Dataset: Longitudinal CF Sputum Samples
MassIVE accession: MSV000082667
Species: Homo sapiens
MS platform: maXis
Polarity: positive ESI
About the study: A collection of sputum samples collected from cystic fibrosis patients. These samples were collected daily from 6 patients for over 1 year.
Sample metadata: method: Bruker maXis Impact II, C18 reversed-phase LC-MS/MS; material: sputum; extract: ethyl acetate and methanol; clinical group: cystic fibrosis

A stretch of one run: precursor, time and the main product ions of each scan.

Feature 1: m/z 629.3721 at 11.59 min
629.373 / 100; 627.519 / 4; 223.097 / 3; 293.146 / 3; 121.062 / 3; 297.163 / 3; 255.120 / 3; 270.110 / 3; 497.270 / 2; 558.484 / 2; 267.063 / 2; 196.068 / 2; 251.122 / 2; 501.422 / 2; 101.050 / 2; 229.141 / 2; 137.059 / 2; 269.081 / 2; 627.586 / 2; 86.096 / 2; 341.146 / 2; 405.171 / 2; 426.265 / 2; 615.458 / 2; 217.049 / 2; 307.153 / 2; 585.528 / 2; 249.189 / 2

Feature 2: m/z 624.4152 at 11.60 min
495.266 / 100; 551.324 / 84; 496.268 / 59; 439.207 / 45; 607.383 / 37; 552.325 / 35; 123.040 / 19; 497.272 / 17; 221.112 / 15; 193.085 / 10; 383.144 / 10; 181.084 / 10; 311.186 / 9; 209.075 / 9; 185.130 / 8; 609.414 / 8; 621.321 / 8; 222.124 / 8; 440.200 / 8; 607.436 / 8; 123.083 / 8; 609.385 / 8; 151.078 / 7; 179.106 / 7; 353.196 / 7; 511.248 / 7; 263.136 / 7; 293.180 / 7

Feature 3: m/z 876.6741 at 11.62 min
184.074 / 100; 264.270 / 33; 876.675 / 29; 534.519 / 25; 819.618 / 15; 146.980 / 14; 535.534 / 12; 874.674 / 12; 252.272 / 8; 265.267 / 8; 817.611 / 6; 693.607 / 6; 858.620 / 5; 820.627 / 5; 873.644 / 5; 873.612 / 5; 359.231 / 5; 83.086 / 5; 278.281 / 5; 810.614 / 5; 859.621 / 5; 821.648 / 4; 237.110 / 4; 577.557 / 4; 516.500 / 4; 696.570 / 4; 257.071 / 4; 818.574 / 4

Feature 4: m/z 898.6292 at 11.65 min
898.624 / 100; 184.073 / 24; 839.604 / 17; 203.127 / 11; 841.599 / 9; 125.132 / 8; 347.198 / 8; 295.143 / 8; 463.267 / 8; 141.164 / 8; 471.366 / 8; 179.119 / 7; 482.238 / 7; 267.128 / 7; 676.419 / 7; 840.614 / 7; 896.608 / 7; 770.568 / 7; 759.874 / 6; 481.190 / 6; 146.988 / 6; 726.596 / 6; 193.079 / 6; 577.215 / 6; 573.551 / 6; 697.612 / 5; 787.614 / 5; 308.226 / 5

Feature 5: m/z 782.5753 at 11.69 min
184.073 / 100; 782.568 / 12; 389.301 / 10; 339.288 / 9; 185.077 / 8; 361.274 / 7; 446.331 / 6; 723.494 / 5; 146.983 / 5; 639.553 / 5; 641.583 / 4; 725.547 / 4; 208.003 / 4; 390.313 / 4; 164.008 / 4

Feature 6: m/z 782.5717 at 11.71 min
184.075 / 100; 389.304 / 16; 737.545 / 10; 780.581 / 9; 339.288 / 9; 337.268 / 8; 782.563 / 7; 641.592 / 6; 361.271 / 6; 185.082 / 5

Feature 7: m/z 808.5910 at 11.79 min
184.072 / 100; 146.982 / 16; 208.002 / 12; 337.275 / 11; 185.074 / 9; 374.375 / 7; 105.074 / 6; 389.300 / 6; 77.039 / 6; 605.548 / 6; 226.140 / 5; 109.100 / 5; 665.629 / 5; 236.095 / 5; 746.516 / 5; 186.078 / 5; 721.485 / 5; 444.324 / 4; 622.487 / 4; 191.177 / 4; 518.355 / 4; 751.522 / 4; 269.228 / 4; 732.479 / 4; 802.115 / 4; 745.493 / 4

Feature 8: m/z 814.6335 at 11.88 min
184.073 / 100; 207.997 / 23; 185.074 / 12; 814.632 / 9; 628.532 / 7

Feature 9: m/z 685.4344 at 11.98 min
685.437 / 100; 267.118 / 5; 325.128 / 4; 253.102 / 4; 683.406 / 3; 379.174 / 3; 179.065 / 3; 236.141 / 3; 101.070 / 2; 139.074 / 2; 141.092 / 2; 254.141 / 2; 363.199 / 2; 683.594 / 2; 442.208 / 2; 495.241 / 2; 81.033 / 2; 485.437 / 2; 342.319 / 2; 664.461 / 2; 120.058 / 2; 598.351 / 2; 346.274 / 2; 381.178 / 2; 503.273 / 2; 171.056 / 2; 380.290 / 2; 401.305 / 2

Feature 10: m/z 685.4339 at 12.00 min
685.435 / 100; 123.041 / 7; 255.122 / 7; 279.151 / 7; 295.154 / 6; 683.547 / 5; 683.478 / 5; 267.191 / 5; 121.062 / 4; 95.087 / 4; 384.222 / 4; 254.140 / 4; 351.184 / 4; 112.074 / 4; 137.056 / 4; 359.332 / 4; 184.071 / 4; 497.271 / 4; 683.431 / 4; 683.384 / 4; 197.076 / 4; 529.443 / 4; 343.177 / 4; 399.249 / 4; 440.211 / 4; 136.052 / 4; 298.135 / 3; 182.085 / 3

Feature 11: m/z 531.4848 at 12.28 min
531.485 / 100; 123.042 / 17; 121.103 / 9; 284.283 / 8; 473.385 / 7; 137.052 / 7; 403.264 / 7; 319.153 / 7; 272.119 / 7; 269.072 / 6; 140.039 / 6; 124.121 / 6; 345.151 / 6; 419.196 / 5; 120.082 / 5; 293.145 / 5; 308.116 / 5; 210.081 / 5; 363.280 / 5; 529.444 / 5; 181.081 / 5; 219.019 / 5; 405.208 / 5; 317.265 / 5; 459.348 / 5; 529.236 / 5; 139.112 / 5; 307.108 / 4

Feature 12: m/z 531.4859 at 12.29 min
531.484 / 100; 529.457 / 12; 283.258 / 11; 264.265 / 10; 133.068 / 8; 219.123 / 8; 325.153 / 7; 193.048 / 7; 133.103 / 7; 188.103 / 7; 362.235 / 7; 173.083 / 6; 113.096 / 6; 250.146 / 6; 320.152 / 6; 99.084 / 6; 172.134 / 6; 513.377 / 6; 307.125 / 6; 123.041 / 5; 137.058 / 5; 233.187 / 5; 177.124 / 5; 283.112 / 5; 291.107 / 5; 457.169 / 5; 171.027 / 5; 182.083 / 5

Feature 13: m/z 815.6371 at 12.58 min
184.072 / 100; 207.997 / 28; 759.528 / 12; 185.077 / 8; 811.606 / 5; 812.522 / 5; 813.619 / 4

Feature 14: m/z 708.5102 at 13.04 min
607.386 / 100; 551.327 / 84; 663.448 / 60; 664.453 / 48; 495.264 / 41; 608.396 / 36; 552.332 / 27; 184.072 / 20; 439.196 / 11; 553.322 / 11; 496.289 / 10; 496.255 / 9; 609.414 / 8; 708.514 / 7; 255.065 / 7; 687.434 / 6; 640.497 / 5; 184.107 / 5; 279.130 / 5; 554.355 / 5; 309.164 / 5; 363.172 / 5; 191.076 / 4; 209.114 / 4; 399.329 / 4; 547.491 / 4; 181.026 / 4; 477.258 / 4

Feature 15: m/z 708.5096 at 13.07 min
551.326 / 100; 607.389 / 94; 663.453 / 77; 495.262 / 67; 552.330 / 50; 664.457 / 42; 608.396 / 32; 496.266 / 31; 609.396 / 14; 665.451 / 12; 439.200 / 11; 184.071 / 8; 497.267 / 8; 439.238 / 4

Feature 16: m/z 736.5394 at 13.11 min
184.074 / 100; 551.322 / 27; 599.506 / 12; 120.966 / 11; 293.286 / 9; 664.446 / 8; 435.170 / 8; 693.481 / 7; 733.542 / 7; 509.375 / 7; 679.472 / 6; 608.398 / 6; 663.470 / 6; 105.103 / 6; 179.195 / 6; 265.113 / 6; 598.527 / 6; 105.072 / 5; 667.544 / 5; 552.346 / 5; 86.104 / 5; 557.508 / 5; 265.253 / 5; 591.599 / 5; 191.067 / 5; 165.088 / 5; 185.069 / 5; 607.384 / 5

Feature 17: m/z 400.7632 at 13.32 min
184.073 / 100; 256.006 / 38; 355.194 / 31; 312.026 / 31; 274.014 / 19; 335.166 / 17; 117.070 / 15; 337.170 / 15; 209.923 / 14; 147.113 / 13; 214.934 / 13; 265.267 / 12; 237.989 / 12; 239.092 / 11; 359.157 / 11; 264.271 / 11; 209.091 / 11; 239.972 / 10; 371.235 / 10; 388.764 / 10; 185.082 / 10; 167.035 / 10; 267.101 / 10; 86.107 / 9; 190.996 / 9; 121.100 / 9; 179.135 / 9; 306.991 / 9

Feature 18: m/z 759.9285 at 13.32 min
184.073 / 100; 339.289 / 18; 366.139 / 15; 274.091 / 11; 619.597 / 10; 204.083 / 9; 615.562 / 8; 520.504 / 6; 617.587 / 6; 292.108 / 5; 367.139 / 5; 420.321 / 5; 138.054 / 4; 577.515 / 4; 186.075 / 4

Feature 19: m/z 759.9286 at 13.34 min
184.072 / 100; 366.137 / 32; 274.093 / 16; 617.578 / 15; 520.506 / 15; 292.102 / 12; 204.084 / 10; 339.287 / 10; 619.597 / 9; 186.077 / 8; 337.272 / 8; 420.327 / 7; 577.523 / 7; 618.584 / 7; 264.270 / 7; 185.074 / 6; 756.570 / 5; 605.541 / 5; 521.516 / 4

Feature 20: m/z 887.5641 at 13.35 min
627.533 / 100; 628.538 / 54; 629.543 / 47; 184.074 / 33; 341.303 / 26; 630.551 / 20; 342.309 / 14; 264.265 / 10; 605.534 / 9; 267.266 / 7; 269.225 / 6; 631.553 / 6; 825.263 / 6; 885.602 / 6; 505.343 / 6; 627.033 / 6; 107.086 / 6; 485.283 / 5; 258.142 / 5; 686.435 / 5; 760.107 / 5; 478.289 / 5; 868.404 / 5; 526.277 / 5; 226.122 / 5; 203.174 / 5; 265.281 / 5; 627.613 / 5

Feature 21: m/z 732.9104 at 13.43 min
732.908 / 100; 339.287 / 72; 591.567 / 29; 589.555 / 25; 340.294 / 23; 184.075 / 21; 392.290 / 17; 590.554 / 12; 338.270 / 11; 730.584 / 10; 393.292 / 10; 728.890 / 10; 728.661 / 8; 629.340 / 8; 249.160 / 8; 588.552 / 7; 129.102 / 7; 731.252 / 7; 592.575 / 6; 728.408 / 6; 718.193 / 6; 731.391 / 6; 677.331 / 6; 120.080 / 5; 366.136 / 5; 544.322 / 5; 308.306 / 5; 730.371 / 5

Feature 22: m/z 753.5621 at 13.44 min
361.273 / 100; 362.277 / 40; 611.537 / 37; 392.292 / 36; 389.302 / 36; 613.552 / 29; 393.294 / 15; 364.264 / 15; 612.544 / 15; 184.072 / 12; 753.563 / 11; 363.282 / 11; 337.269 / 11; 390.314 / 10; 614.571 / 10; 120.079 / 7; 605.551 / 6; 709.981 / 6; 484.283 / 6; 185.168 / 6; 159.089 / 6; 750.172 / 6; 746.786 / 5; 143.116 / 5; 656.022 / 5; 716.369 / 5; 735.933 / 5; 714.106 / 5

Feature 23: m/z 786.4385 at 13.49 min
605.550 / 100; 184.073 / 82; 603.533 / 29; 606.553 / 11; 604.537 / 11; 136.076 / 10; 337.274 / 6; 643.592 / 6; 341.305 / 5; 201.120 / 5; 352.282 / 5; 186.084 / 5; 420.054 / 4; 736.979 / 4; 777.895 / 4

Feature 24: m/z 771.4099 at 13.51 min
184.071 / 100; 136.074 / 13; 769.584 / 8; 769.071 / 8; 185.073 / 7; 627.554 / 7; 768.158 / 6; 533.825 / 6; 769.198 / 6; 339.290 / 6; 749.361 / 6; 586.526 / 6; 187.140 / 5; 669.523 / 5; 348.187 / 5; 361.266 / 5; 558.526 / 5; 145.057 / 5; 683.380 / 5; 764.154 / 5; 769.802 / 5; 631.561 / 5; 769.402 / 5; 628.534 / 5; 640.921 / 5; 736.450 / 5; 570.648 / 5; 642.931 / 5

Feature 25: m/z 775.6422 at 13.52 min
184.074 / 100; 773.620 / 22; 775.642 / 16; 591.568 / 15; 136.075 / 12; 772.615 / 11; 387.292 / 10; 762.391 / 8; 185.075 / 8; 761.255 / 8; 185.161 / 8; 633.859 / 7; 608.833 / 7; 593.926 / 7; 627.548 / 7; 314.184 / 6; 366.143 / 6; 159.070 / 6; 385.280 / 6; 120.078 / 6; 624.342 / 6; 639.844 / 6; 590.364 / 6; 589.555 / 6; 633.347 / 6; 766.048 / 6; 620.067 / 6; 471.203 / 6
